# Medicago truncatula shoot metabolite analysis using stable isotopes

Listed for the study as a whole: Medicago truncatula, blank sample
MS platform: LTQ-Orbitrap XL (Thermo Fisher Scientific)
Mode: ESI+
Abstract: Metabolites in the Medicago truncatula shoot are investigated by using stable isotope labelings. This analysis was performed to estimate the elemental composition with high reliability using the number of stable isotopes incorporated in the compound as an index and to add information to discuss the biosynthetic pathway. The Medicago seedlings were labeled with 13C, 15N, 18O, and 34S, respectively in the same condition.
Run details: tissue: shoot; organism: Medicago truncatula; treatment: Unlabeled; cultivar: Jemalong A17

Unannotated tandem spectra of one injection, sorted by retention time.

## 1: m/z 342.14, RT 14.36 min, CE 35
180.08 (100), 181.17 (5)

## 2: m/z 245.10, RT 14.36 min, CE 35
227.11 (100), 235.88 (38), 228.30 (35), 217.19 (23), 185.08 (18), 199.06 (16), 231.08 (14), 214.82 (12), 203.15 (11), 112.83 (9), 175.21 (8), 200.51 (8), 209.08 (8), 202.33 (8)

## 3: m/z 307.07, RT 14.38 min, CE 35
261.07 (100), 278.98 (12), 289.10 (7), 278.34 (5)

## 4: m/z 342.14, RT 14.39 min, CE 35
180.12 (100)

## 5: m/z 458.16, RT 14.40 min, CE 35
440.22 (100), 259.08 (46), 337.09 (11), 319.12 (11), 241.13 (7), 302.24 (4)

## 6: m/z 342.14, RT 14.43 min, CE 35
180.16 (100), 181.21 (4)

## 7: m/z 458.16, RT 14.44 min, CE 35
440.18 (100), 259.04 (38), 337.07 (15), 319.04 (15), 241.17 (6)

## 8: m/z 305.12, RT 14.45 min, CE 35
143.00 (100), 287.29 (36), 259.17 (19), 286.57 (14), 296.15 (13), 185.22 (12), 277.00 (7), 289.30 (7), 263.49 (6), 282.20 (5), 305.28 (5), 273.30 (5), 255.31 (5), 288.25 (5)

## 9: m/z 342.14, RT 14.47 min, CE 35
180.14 (100), 324.23 (9), 203.09 (7)

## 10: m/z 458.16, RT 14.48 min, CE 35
440.20 (100), 259.13 (37), 337.05 (31), 319.06 (29), 136.08 (8), 241.11 (5)

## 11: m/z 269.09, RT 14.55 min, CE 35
153.05 (100), 251.22 (18), 233.16 (6), 140.09 (6), 252.27 (4)

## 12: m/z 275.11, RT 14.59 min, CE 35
257.22 (100), 196.08 (49), 259.36 (37), 229.08 (36), 256.59 (32), 215.09 (31), 258.29 (29), 185.14 (25), 247.21 (20), 265.58 (19), 233.18 (19), 175.13 (18), 231.26 (17), 197.22 (16)

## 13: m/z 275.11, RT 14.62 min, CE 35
257.20 (100), 231.14 (52), 229.27 (47), 196.26 (42), 256.56 (36), 185.18 (35), 258.32 (34), 251.88 (33), 215.06 (31), 197.20 (26), 261.26 (26), 247.22 (25), 265.79 (24), 260.32 (20)

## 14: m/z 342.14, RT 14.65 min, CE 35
324.88 (100), 307.02 (22), 180.13 (15)

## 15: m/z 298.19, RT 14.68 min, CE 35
253.13 (100), 280.31 (93), 166.02 (47), 185.08 (44), 281.23 (44), 119.09 (43), 268.18 (43), 288.99 (38), 279.57 (33), 269.17 (31), 298.16 (31), 256.34 (28), 270.32 (25), 241.12 (23)

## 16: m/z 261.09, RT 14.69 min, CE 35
244.01 (100), 172.12 (50), 215.15 (19)

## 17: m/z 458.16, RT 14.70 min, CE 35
440.16 (100), 259.12 (98), 319.12 (50), 337.19 (17), 302.18 (17), 241.18 (17), 136.04 (10), 320.14 (9), 301.18 (6), 441.17 (6), 182.07 (5), 229.13 (4)

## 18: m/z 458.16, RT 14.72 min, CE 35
440.18 (100), 259.13 (89), 319.08 (44), 337.02 (18), 241.06 (16), 302.20 (16), 320.08 (10), 136.07 (8), 301.13 (6), 441.32 (6), 182.18 (4)

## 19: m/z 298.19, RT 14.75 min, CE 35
279.17 (100), 118.96 (42), 135.01 (40), 280.16 (34), 251.19 (33), 280.99 (26), 261.19 (25), 262.19 (22), 252.50 (20), 211.00 (19), 197.00 (15), 182.09 (14), 253.19 (13), 101.04 (11)

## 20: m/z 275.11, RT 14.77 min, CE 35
230.93 (100), 257.04 (72), 186.87 (29), 145.02 (25), 196.20 (22), 258.24 (17), 228.98 (17), 248.46 (15), 157.07 (14), 260.17 (14), 197.26 (14), 131.10 (14), 186.22 (14), 243.29 (14)

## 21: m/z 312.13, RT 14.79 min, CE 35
249.13 (100), 294.74 (29), 248.51 (13), 231.14 (5)

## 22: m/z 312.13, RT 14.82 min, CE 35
248.97 (100), 294.87 (19), 293.19 (8), 294.17 (5), 231.11 (4)

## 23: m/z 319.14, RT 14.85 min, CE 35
157.07 (100), 185.06 (43), 301.16 (36), 186.15 (28), 198.21 (23), 204.19 (20), 276.93 (17), 156.02 (16), 199.09 (14), 197.00 (14), 310.01 (12), 273.13 (11), 275.25 (10), 319.24 (9)

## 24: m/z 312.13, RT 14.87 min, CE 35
249.00 (100), 294.68 (25), 231.11 (5)

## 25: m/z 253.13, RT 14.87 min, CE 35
150.12 (100), 236.19 (79), 112.02 (65), 235.17 (62), 193.17 (50), 90.92 (28), 192.17 (16), 209.23 (10), 225.20 (9), 210.37 (8), 194.11 (7), 224.17 (7), 149.20 (7), 211.17 (7)

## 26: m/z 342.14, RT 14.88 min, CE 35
324.87 (100), 306.99 (92), 297.04 (19), 289.05 (10), 134.99 (7)

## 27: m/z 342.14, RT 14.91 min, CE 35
324.90 (100), 306.92 (96), 324.30 (23), 289.14 (13), 297.08 (8)

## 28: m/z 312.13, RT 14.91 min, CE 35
248.94 (100), 294.85 (20), 294.03 (13), 231.09 (5)

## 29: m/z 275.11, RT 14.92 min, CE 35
257.23 (100), 196.14 (45), 185.19 (39), 258.24 (34), 259.28 (30), 266.32 (26), 229.20 (24), 247.31 (23), 261.15 (19), 260.24 (18), 265.49 (18), 256.42 (17), 197.22 (14), 275.26 (13)

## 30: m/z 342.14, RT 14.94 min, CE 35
324.85 (100), 306.97 (69), 289.18 (9)

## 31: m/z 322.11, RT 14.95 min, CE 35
304.95 (100), 304.34 (20), 286.93 (14), 143.08 (12), 250.92 (5)

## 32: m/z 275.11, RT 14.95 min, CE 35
257.19 (100), 258.24 (43), 229.20 (38), 196.23 (36), 260.25 (31), 215.05 (28), 197.19 (26), 185.11 (26), 261.31 (24), 247.30 (23), 259.46 (23), 256.58 (22), 231.21 (22), 266.38 (19)

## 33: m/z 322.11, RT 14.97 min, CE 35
304.92 (100), 286.90 (16), 143.08 (12), 304.27 (10), 305.89 (4), 268.97 (4)

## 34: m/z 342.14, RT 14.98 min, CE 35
325.02 (100), 307.08 (60), 324.37 (26), 306.38 (9), 289.14 (8), 297.19 (5), 179.13 (4)

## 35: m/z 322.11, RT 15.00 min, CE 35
304.89 (100), 286.95 (12), 143.11 (12), 250.80 (5), 303.07 (5), 268.85 (4)

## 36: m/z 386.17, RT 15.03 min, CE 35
368.86 (100), 351.15 (95), 332.95 (26), 350.37 (16), 367.85 (12), 293.16 (11), 340.11 (4)

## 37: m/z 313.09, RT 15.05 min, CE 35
203.12 (100)

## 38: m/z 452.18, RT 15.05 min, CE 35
267.04 (100), 237.13 (59), 302.95 (57), 272.92 (34), 207.10 (27), 295.03 (18), 255.01 (18), 258.90 (15), 249.17 (14), 231.09 (10), 434.18 (10), 219.07 (10), 305.21 (9), 277.14 (9)

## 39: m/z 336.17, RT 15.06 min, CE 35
318.29 (100), 319.31 (41), 313.10 (31), 290.14 (30), 317.63 (27), 327.23 (24), 291.27 (23), 292.35 (22), 273.10 (19), 327.95 (18), 293.27 (18), 326.53 (18), 281.14 (17), 190.17 (15)

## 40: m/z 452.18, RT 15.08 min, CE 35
267.20 (100), 237.08 (63), 302.96 (60), 272.94 (38), 207.17 (27), 255.05 (21), 295.06 (17), 259.04 (16), 249.19 (15), 231.22 (11), 434.25 (10), 219.13 (10), 320.18 (7), 217.02 (7)

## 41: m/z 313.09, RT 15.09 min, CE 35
203.11 (100), 295.24 (4)

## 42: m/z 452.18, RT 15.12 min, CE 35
267.23 (100), 237.12 (64), 303.10 (49), 273.01 (38), 207.12 (27), 255.01 (19), 258.96 (16), 295.18 (15), 249.11 (14), 219.11 (13), 231.09 (12), 434.20 (12), 294.55 (8), 320.18 (8)

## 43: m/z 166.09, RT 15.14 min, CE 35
120.04 (100), 149.11 (5)

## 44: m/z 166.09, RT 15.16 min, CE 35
120.09 (100), 149.03 (4)

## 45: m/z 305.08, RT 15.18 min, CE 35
261.10 (100), 287.05 (50), 158.03 (38), 259.16 (6), 243.16 (5)

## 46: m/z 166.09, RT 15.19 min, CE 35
120.05 (100), 148.98 (5)

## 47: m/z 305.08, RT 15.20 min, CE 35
261.13 (100), 287.07 (53), 158.16 (34), 259.04 (6)

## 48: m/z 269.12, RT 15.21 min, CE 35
209.13 (100), 252.14 (57), 251.17 (31), 210.10 (13), 191.21 (7), 255.24 (7), 113.10 (6), 241.25 (6), 227.26 (5)

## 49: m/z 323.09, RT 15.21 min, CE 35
305.08 (100), 146.10 (9), 277.15 (6)

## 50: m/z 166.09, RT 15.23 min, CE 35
120.07 (100), 125.95 (24), 121.08 (8), 149.00 (6)

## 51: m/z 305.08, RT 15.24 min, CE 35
261.11 (100), 287.08 (60), 158.11 (32), 259.08 (8), 243.21 (4)

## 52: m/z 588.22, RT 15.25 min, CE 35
571.23 (100), 570.25 (47), 327.24 (34), 456.24 (33), 345.31 (16), 244.24 (12), 553.24 (9), 227.19 (8), 344.25 (6), 474.36 (5)

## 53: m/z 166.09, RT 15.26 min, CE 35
120.05 (100), 125.90 (8), 121.06 (7), 149.04 (5)

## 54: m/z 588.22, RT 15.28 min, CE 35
571.28 (100), 570.23 (65), 456.23 (47), 327.22 (38), 244.18 (19), 345.31 (17), 553.32 (10), 227.15 (9), 344.23 (6), 474.30 (6), 467.23 (4)

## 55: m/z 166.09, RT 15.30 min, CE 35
120.00 (100), 121.08 (9), 149.03 (5)

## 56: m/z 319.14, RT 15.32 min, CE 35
157.14 (100), 301.26 (32), 273.13 (13), 148.09 (12), 300.27 (9), 302.16 (9), 309.83 (8), 274.28 (8), 275.35 (6), 269.30 (6), 185.15 (6), 229.15 (6), 303.55 (5), 187.13 (5)

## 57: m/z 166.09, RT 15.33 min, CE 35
120.05 (100), 121.08 (8), 149.00 (5)

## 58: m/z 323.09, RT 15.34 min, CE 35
146.10 (100), 304.96 (31)

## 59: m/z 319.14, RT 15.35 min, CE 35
157.10 (100), 301.13 (21), 148.08 (12), 273.18 (10), 302.17 (8), 199.28 (6), 309.63 (5), 185.21 (4), 149.16 (4)

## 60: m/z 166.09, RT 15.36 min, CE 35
120.06 (100), 121.07 (8), 148.93 (5)
